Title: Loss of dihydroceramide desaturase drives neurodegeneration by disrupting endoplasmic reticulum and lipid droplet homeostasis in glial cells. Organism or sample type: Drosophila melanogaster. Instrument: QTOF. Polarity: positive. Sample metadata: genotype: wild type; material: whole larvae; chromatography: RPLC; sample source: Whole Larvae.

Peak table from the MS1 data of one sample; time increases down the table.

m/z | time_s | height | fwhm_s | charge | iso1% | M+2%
188.035 | 83 | 2.4e3 | 6 | - | - | -
254.018 | 83 | 2.2e3 | 7 | - | - | -
276.180 | 83 | 2.2e3 | 11 | - | - | -
538.982 | 83 | 2.2e3 | 3 | - | - | -
182.129 | 83 | 2.1e3 | 3 | - | - | -
279.988 | 83 | 2.0e3 | 4 | - | - | -
554.955 | 83 | 1.8e3 | 3 | - | - | -
238.862 | 83 | 1.7e3 | 3 | - | - | -
549.010 | 83 | 1.7e3 | 3 | - | - | -
540.979 | 83 | 1.7e3 | 3 | - | - | -
823.138 | 83 | 1.5e3 | 3 | - | - | -
180.903 | 84 | 9.1e3 | 4 | - | - | -
96.921 | 84 | 8.9e3 | 4 | - | - | -
192.026 | 84 | 5.9e3 | 4 | - | - | -
98.918 | 84 | 3.4e3 | 4 | - | - | -
101.071 | 84 | 2.9e3 | 11 | - | - | -
155.042 | 84 | 2.4e3 | 6 | - | - | -
118.121 | 84 | 2.0e3 | 7 | - | - | -
556.952 | 84 | 2.0e3 | 3 | - | - | -
507.032 | 84 | 1.9e3 | 3 | - | - | -
290.159 | 84 | 1.8e3 | 8 | - | - | -
236.997 | 84 | 5.1e3 | 5 | - | - | -
214.006 | 84 | 4.4e3 | 4 | - | - | -
496.996 | 84 | 3.7e3 | 4 | - | - | -
498.993 | 84 | 3.0e3 | 4 | - | - | -
229.979 | 84 | 2.6e3 | 4 | - | - | -
150.013 | 84 | 2.1e3 | 3 | - | - | -
285.996 | 84 | 1.9e3 | 4 | - | - | -
512.970 | 84 | 1.6e3 | 4 | - | - | -
284.002 | 84 | 1.6e3 | 3 | - | - | -
207.013 | 85 | 7.9e3 | 5 | - | - | -
134.019 | 85 | 5.7e3 | 4 | - | - | -
114.892 | 85 | 5.4e3 | 4 | - | - | -
449.067 | 85 | 4.0e3 | 7 | 1 | 22 | -
196.877 | 85 | 3.6e3 | 4 | - | - | -
170.061 | 85 | 2.6e3 | 8 | - | - | -
276.000 | 85 | 2.6e3 | 6 | - | - | -
214.140 | 85 | 2.3e3 | 6 | - | - | -
274.953 | 85 | 1.9e3 | 5 | - | - | -
409.110 | 85 | 1.6e3 | 4 | - | - | -
203.052 | 85 | 8.0e3 | 6 | - | - | -
178.991 | 85 | 4.8e3 | 4 | - | - | -
568.160 | 85 | 3.2e3 | 4 | 1 | 24 | -
252.971 | 85 | 3.1e3 | 5 | - | - | -
501.037 | 85 | 3.0e3 | 6 | - | - | -
200.974 | 85 | 3.0e3 | 3 | - | - | -
185.032 | 85 | 3.0e3 | 6 | - | - | -
164.028 | 85 | 2.9e3 | 5 | - | - | -
222.987 | 85 | 2.1e3 | 4 | - | - | -
266.073 | 85 | 1.7e3 | 6 | - | - | -
149.992 | 85 | 1.6e3 | 4 | - | - | -
299.976 | 85 | 1.5e3 | 3 | - | - | -
180.001 | 85 | 1.5e3 | 5 | - | - | -
90.054 | 86 | 8.4e3 | 9 | - | - | -
176.007 | 86 | 6.0e3 | 5 | - | - | -
200.040 | 86 | 5.3e3 | 12 | - | - | -
224.027 | 86 | 3.1e3 | 14 | - | - | -
455.011 | 86 | 3.0e3 | 5 | - | - | -
579.113 | 86 | 1.6e3 | 4 | - | - | -
158.921 | 86 | 1.4e3 | 7 | - | - | -
521.108 | 86 | 1.4e3 | 4 | - | - | -
147.043 | 86 | 9.4e3 | 7 | - | - | -
148.060 | 86 | 5.1e3 | 9 | - | - | -
212.998 | 86 | 3.3e3 | 4 | - | - | -
216.947 | 86 | 3.1e3 | 4 | - | - | -
205.067 | 86 | 2.3e3 | 5 | - | - | -
156.042 | 86 | 2.2e3 | 7 | - | - | -
232.920 | 86 | 2.1e3 | 4 | - | - | -
244.079 | 86 | 1.9e3 | 6 | - | - | -
194.965 | 86 | 1.7e3 | 4 | - | - | -
152.055 | 86 | 1.7e3 | 5 | - | - | -
457.009 | 86 | 1.6e3 | 5 | - | - | -
584.134 | 86 | 1.6e3 | 4 | - | - | -
384.151 | 86 | 1.5e3 | 5 | - | - | -
781.154 | 86 | 1.5e3 | 6 | - | - | -
138.052 | 87 | 3.3e3 | 5 | - | - | -
230.964 | 87 | 3.2e3 | 4 | - | - | -
214.989 | 87 | 2.9e3 | 4 | - | - | -
133.059 | 87 | 2.2e3 | 8 | - | - | -
228.972 | 87 | 2.0e3 | 4 | - | - | -
524.197 | 87 | 1.7e3 | 6 | - | - | -
535.123 | 87 | 1.6e3 | 4 | - | - | -
191.981 | 87 | 1.4e3 | 5 | - | - | -
193.006 | 87 | 7.3e3 | 3 | - | - | -
257.992 | 87 | 4.3e3 | 4 | - | - | -
208.981 | 87 | 3.5e3 | 4 | - | - | -
322.055 | 87 | 2.7e3 | 6 | - | - | -
227.138 | 87 | 2.6e3 | 9 | - | - | -
98.059 | 87 | 2.6e3 | 11 | - | - | -
282.048 | 87 | 2.4e3 | 6 | - | - | -
213.122 | 87 | 2.3e3 | 9 | - | - | -
162.049 | 87 | 2.1e3 | 4 | - | - | -
189.128 | 87 | 1.7e3 | 4 | - | - | -
306.077 | 87 | 1.5e3 | 4 | - | - | -
278.063 | 87 | 1.4e3 | 6 | - | - | -
176.064 | 88 | 6.1e3 | 4 | - | - | -
104.054 | 88 | 5.4e3 | 6 | - | - | -
175.000 | 88 | 5.0e3 | 5 | - | - | -
216.013 | 88 | 3.8e3 | 9 | - | - | -
56.049 | 88 | 2.2e3 | 11 | - | - | -
358.149 | 88 | 2.2e3 | 8 | - | - | -
249.059 | 88 | 1.8e3 | 4 | - | - | -
140.068 | 88 | 1.5e3 | 9 | - | - | -
273.048 | 88 | 1.5e3 | 6 | - | - | -
265.034 | 88 | 1.3e3 | 4 | - | - | -
112.050 | 88 | 1.3e3 | 7 | - | - | -
150.057 | 88 | 7.3e3 | 8 | - | - | -
159.026 | 88 | 5.4e3 | 7 | - | - | -
210.049 | 88 | 5.4e3 | 4 | - | - | -
70.064 | 88 | 5.4e3 | 7 | - | - | -
133.031 | 88 | 5.2e3 | 7 | - | - | -
81.044 | 88 | 4.5e3 | 22 | - | - | -
146.058 | 88 | 3.9e3 | 9 | - | - | -
209.091 | 88 | 3.3e3 | 6 | - | - | -
226.023 | 88 | 3.2e3 | 4 | - | - | -
453.209 | 88 | 2.7e3 | 5 | 1 | 32 | -
88.021 | 88 | 2.3e3 | 3 | - | - | -
347.121 | 88 | 2.1e3 | 8 | - | - | -
159.091 | 88 | 2.1e3 | 8 | - | - | -
263.015 | 88 | 1.9e3 | 8 | - | - | -
192.069 | 88 | 1.8e3 | 9 | - | - | -
541.260 | 88 | 1.8e3 | 5 | - | - | -
274.162 | 88 | 1.7e3 | 12 | - | - | -
94.065 | 88 | 1.7e3 | 5 | - | - | -
169.034 | 88 | 1.7e3 | 5 | - | - | -
113.033 | 88 | 1.6e3 | 6 | - | - | -
474.217 | 88 | 1.6e3 | 3 | - | - | -
246.938 | 88 | 1.5e3 | 4 | - | - | -
629.312 | 88 | 1.4e3 | 5 | - | - | -
473.212 | 88 | 1.4e3 | 5 | - | - | -
268.103 | 89 | 7.2e3 | 5 | - | - | -
131.050 | 89 | 7.2e3 | 5 | 1 | 14 | -
192.158 | 89 | 5.2e3 | 11 | - | - | -
232.153 | 89 | 4.4e3 | 6 | 1 | 22 | -
399.143 | 89 | 4.3e3 | 19 | 1 | 26 | -
247.043 | 89 | 3.8e3 | 5 | - | - | -
409.182 | 89 | 3.4e3 | 4 | 1 | 28 | -
149.059 | 89 | 3.2e3 | 5 | - | - | -
497.235 | 89 | 2.5e3 | 4 | - | - | -
415.101 | 89 | 2.1e3 | 6 | - | - | -
316.211 | 89 | 1.6e3 | 9 | - | - | -
406.129 | 89 | 1.6e3 | 9 | - | - | -
251.137 | 89 | 1.5e3 | 5 | - | - | -
238.066 | 89 | 1.5e3 | 2 | - | - | -
159.110 | 89 | 1.4e3 | 5 | - | - | -
261.058 | 89 | 8.6e3 | 9 | - | - | -
107.048 | 89 | 7.9e3 | 7 | - | - | -
305.157 | 89 | 7.0e3 | 4 | 1 | 15 | -
229.154 | 89 | 6.7e3 | 8 | 1 | 17 | -
377.146 | 89 | 3.5e3 | 9 | 1 | 26 | -
93.068 | 89 | 2.9e3 | 9 | - | - | -
373.136 | 89 | 2.6e3 | 9 | 1 | 34 | -
178.972 | 89 | 2.5e3 | 3 | - | - | -
349.182 | 89 | 2.4e3 | 5 | - | - | -
79.053 | 89 | 2.3e3 | 8 | - | - | -
318.191 | 89 | 2.3e3 | 11 | - | - | -
139.050 | 89 | 1.8e3 | 11 | - | - | -
144.079 | 89 | 1.7e3 | 7 | - | - | -
69.069 | 89 | 1.7e3 | 8 | - | - | -
305.064 | 89 | 1.7e3 | 8 | - | - | -
180.088 | 90 | 9.6e3 | 5 | 1 | 15 | -
218.043 | 90 | 7.4e3 | 4 | 1 | 10 | -
200.953 | 90 | 4.5e3 | 3 | - | - | -
162.997 | 90 | 4.4e3 | 3 | - | - | -
105.044 | 90 | 4.4e3 | 6 | - | - | -
202.070 | 90 | 3.8e3 | 5 | - | - | -
184.979 | 90 | 3.8e3 | 3 | - | - | -
150.976 | 90 | 3.5e3 | 3 | - | - | -
344.227 | 90 | 3.4e3 | 9 | - | - | -
148.114 | 90 | 3.1e3 | 10 | - | - | -
203.008 | 90 | 3.0e3 | 4 | - | - | -
264.082 | 90 | 2.5e3 | 4 | - | - | -
189.132 | 90 | 2.3e3 | 6 | - | - | -
202.107 | 90 | 2.3e3 | 8 | - | - | -
173.129 | 90 | 1.9e3 | 7 | - | - | -
388.255 | 90 | 1.6e3 | 6 | - | - | -
432.280 | 90 | 1.3e3 | 10 | - | - | -
194.032 | 90 | 9.3e3 | 11 | - | - | -
173.078 | 90 | 8.7e3 | 5 | - | - | -
181.025 | 90 | 5.8e3 | 8 | - | - | -
409.136 | 90 | 3.8e3 | 9 | - | - | -
283.174 | 90 | 3.6e3 | 9 | - | - | -
218.981 | 90 | 2.8e3 | 4 | - | - | -
189.052 | 90 | 2.3e3 | 7 | - | - | -
346.063 | 90 | 2.2e3 | 5 | - | - | -
256.175 | 90 | 2.2e3 | 4 | - | - | -
280.056 | 90 | 2.1e3 | 3 | - | - | -
166.950 | 90 | 1.7e3 | 4 | - | - | -
390.154 | 90 | 1.4e3 | 9 | - | - | -
109.073 | 90 | 1.4e3 | 6 | - | - | -
215.139 | 90 | 1.4e3 | 7 | - | - | -
124.040 | 90 | 8.9e3 | 5 | - | - | -
89.059 | 90 | 3.9e3 | 9 | - | - | -
151.096 | 90 | 3.5e3 | 8 | - | - | -
245.096 | 90 | 2.9e3 | 10 | - | - | -
235.075 | 90 | 2.5e3 | 8 | - | - | -
152.069 | 90 | 2.3e3 | 10 | - | - | -
283.050 | 90 | 2.3e3 | 9 | - | - | -
267.077 | 90 | 2.0e3 | 9 | - | - | -
109.064 | 90 | 2.0e3 | 13 | - | - | -
289.090 | 90 | 1.8e3 | 6 | - | - | -
219.109 | 90 | 1.4e3 | 7 | - | - | -
100.020 | 91 | 5.9e3 | 8 | - | - | -
267.078 | 91 | 2.5e3 | 5 | - | - | -
236.051 | 91 | 2.0e3 | 4 | - | - | -
104.999 | 91 | 1.3e3 | 7 | - | - | -
267.110 | 91 | 1.3e3 | 6 | - | - | -
189.990 | 91 | 1.3e3 | 6 | - | - | -
129.102 | 91 | 1.7e3 | 26 | - | - | -
111.055 | 92 | 2.9e3 | 18 | - | - | -
198.100 | 92 | 2.5e3 | 7 | - | - | -
194.080 | 92 | 1.3e3 | 9 | - | - | -
93.044 | 92 | 9.0e3 | 18 | - | - | -
82.052 | 92 | 7.2e3 | 14 | - | - | -
179.065 | 92 | 2.6e3 | 8 | - | - | -
104.067 | 92 | 1.5e3 | 4 | - | - | -
526.361 | 93 | 4.4e3 | 5 | 2 | 73 | -
351.242 | 93 | 1.7e3 | 10 | 3 | 56 | -
599.389 | 93 | 8.4e3 | 3 | 1 | 31 | -
277.031 | 93 | 4.1e3 | 8 | - | - | -
246.178 | 93 | 2.5e3 | 15 | - | - | -
346.222 | 93 | 1.6e3 | 12 | - | - | -
300.201 | 94 | 5.0e3 | 9 | 1 | 23 | -
387.154 | 94 | 3.8e3 | 9 | - | - | -
327.198 | 94 | 1.8e3 | 9 | - | - | -
122.095 | 94 | 4.5e3 | 4 | - | - | -
86.059 | 94 | 2.1e3 | 13 | - | - | -
120.051 | 94 | 1.4e3 | 4 | - | - | -
1051.716 | 94 | 1.4e3 | 7 | - | - | -
149.073 | 95 | 8.0e3 | 8 | - | - | -
298.097 | 95 | 4.1e3 | 9 | - | - | -
155.089 | 95 | 2.5e3 | 8 | - | - | -
227.084 | 95 | 1.8e3 | 8 | - | - | -
289.103 | 95 | 1.6e3 | 6 | - | - | -
260.186 | 95 | 8.4e3 | 5 | 1 | 17 | -
209.137 | 95 | 3.1e3 | 6 | - | - | -
138.090 | 95 | 2.7e3 | 13 | - | - | -
191.083 | 95 | 2.0e3 | 9 | - | - | -
418.153 | 95 | 2.0e3 | 6 | - | - | -
412.195 | 95 | 1.7e3 | 6 | - | - | -
353.187 | 95 | 1.7e3 | 7 | - | - | -
240.148 | 95 | 1.6e3 | 4 | - | - | -
428.036 | 95 | 1.4e3 | 21 | - | - | -
359.103 | 96 | 9.5e3 | 6 | 1 | 18 | 15
279.137 | 96 | 7.9e3 | 7 | 1 | 17 | -
422.183 | 96 | 7.4e3 | 5 | 1 | 24 | -
304.211 | 96 | 7.0e3 | 7 | - | - | -
374.253 | 96 | 3.5e3 | 5 | - | - | -
380.256 | 96 | 3.0e3 | 5 | - | - | -
286.202 | 96 | 2.9e3 | 6 | - | - | -
291.120 | 96 | 1.9e3 | 5 | - | - | -
679.415 | 96 | 1.9e3 | 7 | 1 | 53 | -
201.109 | 96 | 1.8e3 | 8 | - | - | -
549.400 | 96 | 1.7e3 | 6 | - | - | -
247.093 | 96 | 1.6e3 | 6 | - | - | -
81.068 | 96 | 1.6e3 | 12 | - | - | -
512.298 | 96 | 1.5e3 | 5 | - | - | -
400.267 | 96 | 1.4e3 | 5 | - | - | -
183.099 | 96 | 1.4e3 | 5 | - | - | -
303.177 | 96 | 1.4e3 | 6 | - | - | -
444.165 | 96 | 9.9e3 | 6 | 1 | 31 | 9
100.075 | 96 | 9.1e3 | 13 | - | - | -
343.129 | 96 | 6.0e3 | 6 | 1 | 19 | 26
531.462 | 96 | 5.5e3 | 6 | 1 | 37 | -
882.568 | 96 | 5.2e3 | 5 | 1 | 50 | -
331.205 | 96 | 5.1e3 | 7 | 1 | 26 | -
266.235 | 96 | 4.9e3 | 6 | 2 | 42 | -
115.076 | 96 | 4.4e3 | 9 | - | - | -
416.227 | 96 | 3.2e3 | 6 | 1 | 41 | -
229.083 | 96 | 2.5e3 | 6 | - | - | -
210.110 | 96 | 2.4e3 | 6 | - | - | -
438.209 | 96 | 2.2e3 | 6 | - | - | -
253.162 | 96 | 1.8e3 | 6 | - | - | -
450.369 | 96 | 1.7e3 | 7 | - | - | -
388.265 | 96 | 1.6e3 | 5 | - | - | -
170.116 | 96 | 1.6e3 | 12 | - | - | -
312.199 | 96 | 1.4e3 | 7 | - | - | -
109.074 | 96 | 1.3e3 | 4 | - | - | -
274.200 | 96 | 1.3e3 | 3 | - | - | -
441.788 | 97 | 7.9e3 | 4 | 2 | 41 | -
288.216 | 97 | 6.3e3 | 7 | - | - | -
369.161 | 97 | 2.4e3 | 7 | - | - | -
245.135 | 97 | 2.3e3 | 6 | - | - | -
296.186 | 97 | 1.9e3 | 8 | - | - | -
273.131 | 97 | 1.8e3 | 6 | - | - | -
204.065 | 97 | 1.7e3 | 6 | - | - | -
135.099 | 97 | 1.6e3 | 4 | - | - | -
283.098 | 97 | 1.4e3 | 3 | - | - | -
251.084 | 97 | 1.4e3 | 5 | - | - | -
318.237 | 97 | 1.3e3 | 7 | - | - | -
213.110 | 97 | 4.9e3 | 7 | - | - | -
131.128 | 97 | 4.5e3 | 15 | - | - | -
227.174 | 97 | 4.4e3 | 5 | - | - | -
191.129 | 97 | 2.2e3 | 7 | - | - | -
454.183 | 97 | 2.0e3 | 7 | - | - | -
229.102 | 97 | 1.8e3 | 7 | - | - | -
181.169 | 97 | 1.6e3 | 8 | - | - | -
305.214 | 97 | 1.5e3 | 5 | - | - | -
402.284 | 98 | 6.1e3 | 7 | 1 | 28 | -
287.144 | 98 | 2.4e3 | 7 | - | - | -
259.151 | 98 | 2.3e3 | 8 | - | - | -
330.227 | 98 | 2.3e3 | 8 | - | - | -
425.214 | 98 | 1.8e3 | 31 | - | - | -
450.152 | 98 | 1.4e3 | 6 | - | - | -
186.221 | 98 | 1.3e3 | 6 | - | - | -
172.094 | 98 | 7.3e3 | 8 | 1 | 12 | -
57.033 | 98 | 3.2e3 | 7 | - | - | -
243.121 | 98 | 2.9e3 | 3 | - | - | -
334.215 | 98 | 2.2e3 | 18 | - | - | -
139.096 | 98 | 1.8e3 | 14 | - | - | -
268.175 | 98 | 1.5e3 | 6 | - | - | -
194.116 | 98 | 1.4e3 | 11 | - | - | -
232.102 | 99 | 7.4e3 | 7 | - | - | -
233.098 | 99 | 6.1e3 | 3 | 1 | 20 | -
232.142 | 99 | 5.1e3 | 17 | - | - | -
210.169 | 99 | 2.4e3 | 7 | - | - | -
246.181 | 99 | 2.0e3 | 4 | - | - | -
289.219 | 99 | 1.7e3 | 6 | - | - | -
239.114 | 99 | 5.0e3 | 23 | 1 | 16 | -
106.085 | 99 | 3.9e3 | 10 | - | - | -
355.155 | 99 | 1.9e3 | 18 | - | - | -
332.242 | 100 | 7.1e3 | 8 | 1 | 27 | -
441.189 | 100 | 3.5e3 | 29 | - | - | -
88.076 | 100 | 3.3e3 | 13 | - | - | -
112.086 | 100 | 6.2e3 | 23 | - | - | -
242.125 | 100 | 4.9e3 | 16 | - | - | -
574.421 | 100 | 3.6e3 | 6 | 1 | 46 | -
174.159 | 101 | 3.2e3 | 30 | - | - | -
143.117 | 101 | 1.3e3 | 26 | - | - | -
249.170 | 101 | 4.9e3 | 4 | 1 | 21 | -
416.301 | 101 | 1.7e3 | 5 | - | - | -
399.174 | 101 | 1.5e3 | 13 | - | - | -
266.196 | 101 | 1.3e3 | 3 | - | - | -
271.152 | 102 | 6.3e3 | 4 | - | - | -
146.165 | 102 | 2.6e3 | 17 | - | - | -
231.159 | 102 | 2.3e3 | 3 | - | - | -
295.212 | 102 | 1.8e3 | 4 | - | - | -
317.193 | 102 | 1.4e3 | 4 | - | - | -
98.062 | 102 | 1.3e3 | 9 | - | - | -
126.093 | 102 | 2.5e3 | 20 | - | - | -
430.243 | 102 | 1.9e3 | 4 | - | - | -
123.090 | 102 | 1.9e3 | 13 | - | - | -
361.158 | 102 | 1.4e3 | 5 | - | - | -
217.107 | 103 | 8.0e3 | 3 | 1 | 15 | -
759.382 | 103 | 4.1e3 | 5 | 1 | 47 | -
239.089 | 103 | 3.3e3 | 3 | - | - | -
173.082 | 103 | 2.6e3 | 3 | - | - | -
255.064 | 103 | 2.3e3 | 3 | - | - | -
816.441 | 103 | 1.4e3 | 6 | 1 | 47 | -
570.343 | 103 | 1.8e3 | 4 | - | - | -
148.097 | 104 | 3.8e3 | 13 | - | - | -
274.085 | 104 | 2.7e3 | 3 | - | - | -
295.013 | 104 | 2.1e3 | 3 | - | - | -
257.058 | 104 | 6.7e3 | 3 | - | - | -
358.179 | 104 | 6.5e3 | 3 | 1 | 23 | -
159.082 | 104 | 2.4e3 | 3 | - | - | -
238.121 | 104 | 1.4e3 | 3 | - | - | -
428.301 | 105 | 2.6e3 | 4 | - | - | -
131.162 | 105 | 1.4e3 | 35 | - | - | -
203.149 | 105 | 1.3e3 | 12 | - | - | -
101.060 | 105 | 5.3e3 | 4 | - | - | -
257.136 | 105 | 3.7e3 | 4 | - | - | -
233.080 | 105 | 2.2e3 | 5 | - | - | -
1165.746 | 105 | 1.9e3 | 6 | - | - | -
273.111 | 105 | 1.8e3 | 4 | - | - | -
289.201 | 105 | 1.5e3 | 4 | - | - | -
324.238 | 106 | 7.0e3 | 4 | 1 | 22 | -
329.194 | 106 | 5.3e3 | 4 | 1 | 20 | -
345.167 | 106 | 2.6e3 | 4 | - | - | -
123.086 | 106 | 1.9e3 | 2 | - | - | -
389.589 | 106 | 1.6e3 | 4 | - | - | -
283.132 | 106 | 1.3e3 | 5 | - | - | -
583.378 | 106 | 5.6e3 | 6 | 2 | 74 | -
235.154 | 106 | 3.0e3 | 4 | - | - | -
229.143 | 106 | 2.0e3 | 6 | - | - | -
113.082 | 106 | 1.5e3 | 3 | - | - | -
209.154 | 106 | 1.5e3 | 14 | - | - | -
347.183 | 107 | 6.6e3 | 4 | 1 | 27 | -
267.158 | 107 | 2.2e3 | 5 | - | - | -
255.159 | 107 | 1.4e3 | 7 | - | - | -
258.891 | 107 | 1.3e3 | 45 | - | - | -
358.259 | 107 | 8.4e3 | 4 | - | - | -
326.254 | 107 | 6.8e3 | 4 | 1 | 20 | -
232.163 | 107 | 2.0e3 | 14 | - | - | -
1166.751 | 107 | 1.4e3 | 6 | 1 | 43 | -
352.217 | 108 | 3.4e3 | 4 | 1 | 23 | -
572.406 | 108 | 1.6e3 | 6 | 1 | 46 | -
322.213 | 108 | 1.5e3 | 3 | - | - | -
123.090 | 108 | 2.0e3 | 5 | - | - | -
540.329 | 108 | 1.6e3 | 4 | - | - | -
1016.691 | 109 | 1.8e3 | 13 | - | - | -
139.122 | 109 | 1.5e3 | 30 | - | - | -
244.191 | 109 | 4.4e3 | 4 | 1 | 20 | -
88.086 | 109 | 1.9e3 | 48 | - | - | -
160.181 | 109 | 1.9e3 | 13 | - | - | -
430.316 | 110 | 8.6e3 | 4 | 1 | 28 | -
207.159 | 110 | 7.3e3 | 4 | 1 | 16 | -
226.180 | 110 | 7.1e3 | 4 | - | - | -
282.147 | 110 | 6.9e3 | 4 | 1 | 21 | -
266.173 | 110 | 4.8e3 | 4 | - | - | -
